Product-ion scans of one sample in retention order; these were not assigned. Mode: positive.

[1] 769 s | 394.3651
| m/z | rel. int. |
|---|---|
| 394.363 | 999 |
| 256.787 | 127 |
| 322.264 | 125 |
| 206.133 | 124 |
| 134.101 | 118 |
| 361.325 | 113 |
| 184.992 | 110 |
| 165.094 | 103 |
| 164.997 | 97 |
| 219.146 | 97 |
| 150.035 | 96 |
| 185.032 | 96 |
| 376.438 | 96 |
| 130.160 | 92 |

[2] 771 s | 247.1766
| m/z | rel. int. |
|---|---|
| 124.092 | 999 |
| 148.093 | 365 |
| 107.064 | 226 |
| 149.095 | 150 |
| 156.087 | 114 |
| 165.121 | 109 |
| 204.080 | 105 |
| 125.093 | 103 |
| 166.125 | 103 |
| 120.969 | 100 |
| 187.131 | 100 |
| 189.121 | 96 |
| 134.089 | 93 |
| 228.246 | 93 |

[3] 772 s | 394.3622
| m/z | rel. int. |
|---|---|
| 394.360 | 999 |
| 213.056 | 133 |
| 157.022 | 123 |
| 282.234 | 123 |
| 199.037 | 111 |
| 252.129 | 107 |
| 233.194 | 105 |
| 108.087 | 102 |
| 158.970 | 98 |
| 115.973 | 97 |
| 186.995 | 97 |
| 245.208 | 97 |
| 155.006 | 93 |
| 174.995 | 93 |

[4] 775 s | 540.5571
| m/z | rel. int. |
|---|---|
| 522.546 | 999 |
| 284.309 | 756 |
| 256.274 | 726 |
| 266.296 | 699 |
| 264.278 | 428 |
| 523.552 | 395 |
| 265.282 | 291 |
| 257.278 | 247 |
| 285.314 | 211 |
| 302.323 | 189 |
| 504.531 | 142 |
| 267.301 | 80 |
| 254.296 | 73 |
| 280.272 | 70 |

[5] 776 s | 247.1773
| m/z | rel. int. |
|---|---|
| 124.093 | 999 |
| 125.096 | 255 |
| 165.118 | 233 |
| 148.095 | 172 |
| 149.100 | 117 |
| 136.077 | 107 |
| 167.103 | 107 |
| 135.977 | 105 |
| 107.062 | 100 |
| 76.991 | 98 |
| 207.099 | 96 |
| 230.128 | 96 |
| 86.110 | 95 |
| 200.128 | 91 |

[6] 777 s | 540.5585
| m/z | rel. int. |
|---|---|
| 284.307 | 999 |
| 522.545 | 754 |
| 266.296 | 564 |
| 256.275 | 550 |
| 523.553 | 376 |
| 264.279 | 320 |
| 254.295 | 264 |
| 285.312 | 242 |
| 257.280 | 162 |
| 505.535 | 151 |
| 302.320 | 140 |
| 267.301 | 128 |
| 252.279 | 99 |
| 95.092 | 92 |

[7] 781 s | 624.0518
| m/z | rel. int. |
|---|---|
| 622.046 | 999 |
| 540.020 | 124 |
| 558.032 | 55 |
| 478.001 | 54 |

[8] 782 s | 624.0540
| m/z | rel. int. |
|---|---|
| 622.051 | 999 |
| 540.023 | 137 |
| 478.005 | 60 |
| 558.036 | 53 |
| 476.010 | 49 |
| 393.985 | 46 |

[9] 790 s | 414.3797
| m/z | rel. int. |
|---|---|
| 414.381 | 999 |
| 184.890 | 113 |
| 126.080 | 109 |
| 147.079 | 97 |
| 91.062 | 94 |
| 279.213 | 89 |
| 244.167 | 88 |
| 398.362 | 88 |
| 161.138 | 85 |
| 162.053 | 82 |
| 107.969 | 80 |
| 223.117 | 80 |
| 221.028 | 77 |
| 299.135 | 77 |

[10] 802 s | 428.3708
| m/z | rel. int. |
|---|---|
| 428.372 | 999 |
| 158.958 | 99 |
| 373.223 | 68 |
| 185.007 | 66 |
| 90.971 | 65 |
| 201.105 | 62 |
| 306.829 | 59 |
| 316.199 | 59 |
| 96.070 | 58 |
| 256.061 | 57 |
| 107.050 | 56 |
| 343.209 | 54 |
| 160.114 | 52 |
| 216.998 | 52 |

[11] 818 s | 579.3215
| m/z | rel. int. |
|---|---|
| 579.325 | 999 |
| 343.213 | 151 |
| 373.228 | 146 |
| 577.315 | 144 |
| 184.885 | 140 |
| 214.078 | 140 |
| 158.960 | 138 |
| 236.125 | 129 |
| 212.091 | 118 |
| 153.093 | 115 |
| 144.067 | 109 |
| 342.223 | 109 |
| 342.764 | 109 |
| 216.914 | 107 |

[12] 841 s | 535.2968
| m/z | rel. int. |
|---|---|
| 535.293 | 999 |
| 355.234 | 122 |
| 285.799 | 118 |
| 284.858 | 113 |
| 261.059 | 109 |
| 529.862 | 109 |
| 426.796 | 107 |
| 489.791 | 107 |
| 363.797 | 104 |
| 318.791 | 102 |
| 533.462 | 102 |
| 170.046 | 100 |
| 268.892 | 100 |
| 489.756 | 100 |

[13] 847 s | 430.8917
| m/z | rel. int. |
|---|---|
| 158.956 | 999 |
| 226.939 | 156 |
| 294.928 | 154 |
| 176.969 | 124 |
| 253.120 | 114 |
| 291.183 | 114 |
| 387.126 | 114 |
| 387.310 | 113 |
| 360.189 | 105 |
| 429.296 | 98 |
| 429.370 | 98 |
| 80.952 | 94 |
| 296.088 | 94 |
| 429.218 | 93 |

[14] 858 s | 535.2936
| m/z | rel. int. |
|---|---|
| 535.292 | 999 |
| 262.842 | 120 |
| 216.951 | 118 |
| 162.011 | 113 |
| 491.199 | 111 |
| 212.996 | 109 |
| 533.245 | 109 |
| 399.313 | 108 |
| 425.888 | 108 |
| 435.143 | 108 |
| 301.192 | 104 |
| 281.086 | 100 |
| 158.951 | 98 |
| 389.001 | 98 |

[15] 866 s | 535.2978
| m/z | rel. int. |
|---|---|
| 535.295 | 999 |
| 489.792 | 199 |
| 533.309 | 177 |
| 170.045 | 143 |
| 255.091 | 132 |
| 318.763 | 128 |
| 184.881 | 122 |
| 490.307 | 122 |
| 533.444 | 122 |
| 208.886 | 120 |
| 533.347 | 117 |
| 301.193 | 115 |
| 368.167 | 115 |
| 426.787 | 113 |

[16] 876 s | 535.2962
| m/z | rel. int. |
|---|---|
| 535.300 | 999 |
| 158.955 | 212 |
| 301.217 | 177 |
| 256.049 | 166 |
| 381.785 | 159 |
| 533.464 | 159 |
| 205.041 | 138 |
| 307.216 | 134 |
| 294.938 | 131 |
| 192.998 | 124 |
| 234.135 | 124 |
| 319.783 | 122 |
| 255.048 | 120 |
| 327.248 | 120 |

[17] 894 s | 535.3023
| m/z | rel. int. |
|---|---|
| 535.304 | 999 |
| 533.455 | 150 |
| 469.214 | 135 |
| 134.097 | 128 |
| 298.982 | 128 |
| 419.343 | 117 |
| 205.044 | 115 |
| 409.177 | 115 |
| 301.192 | 112 |
| 273.777 | 108 |
| 284.949 | 106 |
| 184.067 | 102 |
| 372.097 | 101 |
| 533.331 | 101 |

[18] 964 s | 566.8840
| m/z | rel. int. |
|---|---|
| 158.962 | 999 |
| 226.952 | 296 |
| 294.940 | 280 |
| 564.377 | 231 |
| 357.100 | 142 |
| 195.041 | 130 |
| 435.180 | 130 |
| 229.047 | 117 |
| 290.035 | 117 |
| 362.113 | 110 |
| 499.171 | 110 |
| 362.919 | 106 |
| 176.967 | 104 |
| 299.192 | 104 |

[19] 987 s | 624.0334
| m/z | rel. int. |
|---|---|
| 622.029 | 999 |
| 540.005 | 146 |
| 477.988 | 69 |
| 558.014 | 59 |
| 475.992 | 48 |
| 393.968 | 41 |

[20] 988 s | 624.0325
| m/z | rel. int. |
|---|---|
| 622.029 | 999 |
| 540.006 | 138 |
| 477.986 | 60 |
| 558.016 | 41 |

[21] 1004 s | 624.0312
| m/z | rel. int. |
|---|---|
| 622.029 | 999 |
| 540.003 | 111 |
| 477.987 | 43 |

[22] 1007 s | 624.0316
| m/z | rel. int. |
|---|---|
| 622.028 | 999 |
| 540.004 | 118 |
| 477.988 | 53 |

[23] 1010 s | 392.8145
| m/z | rel. int. |
|---|---|
| 331.955 | 999 |
| 297.992 | 764 |
| 312.171 | 682 |
| 311.953 | 646 |
| 274.820 | 638 |
| 347.187 | 610 |
| 311.164 | 520 |
| 174.895 | 511 |
| 247.933 | 511 |
| 307.139 | 452 |
| 373.959 | 448 |
| 353.951 | 439 |
| 201.860 | 434 |
| 169.051 | 411 |

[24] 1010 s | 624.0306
| m/z | rel. int. |
|---|---|
| 622.028 | 999 |
| 540.004 | 135 |
| 477.988 | 55 |

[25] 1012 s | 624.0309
| m/z | rel. int. |
|---|---|
| 622.028 | 999 |
| 540.004 | 127 |
| 477.987 | 45 |
| 558.013 | 43 |

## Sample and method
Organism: Homo sapiens
Instrument: maXis
Study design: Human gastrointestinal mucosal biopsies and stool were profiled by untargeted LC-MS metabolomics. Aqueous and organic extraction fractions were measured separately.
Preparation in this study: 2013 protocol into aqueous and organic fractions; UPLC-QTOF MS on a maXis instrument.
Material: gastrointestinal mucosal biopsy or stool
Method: organic extract, maXis
Study: Human dataset
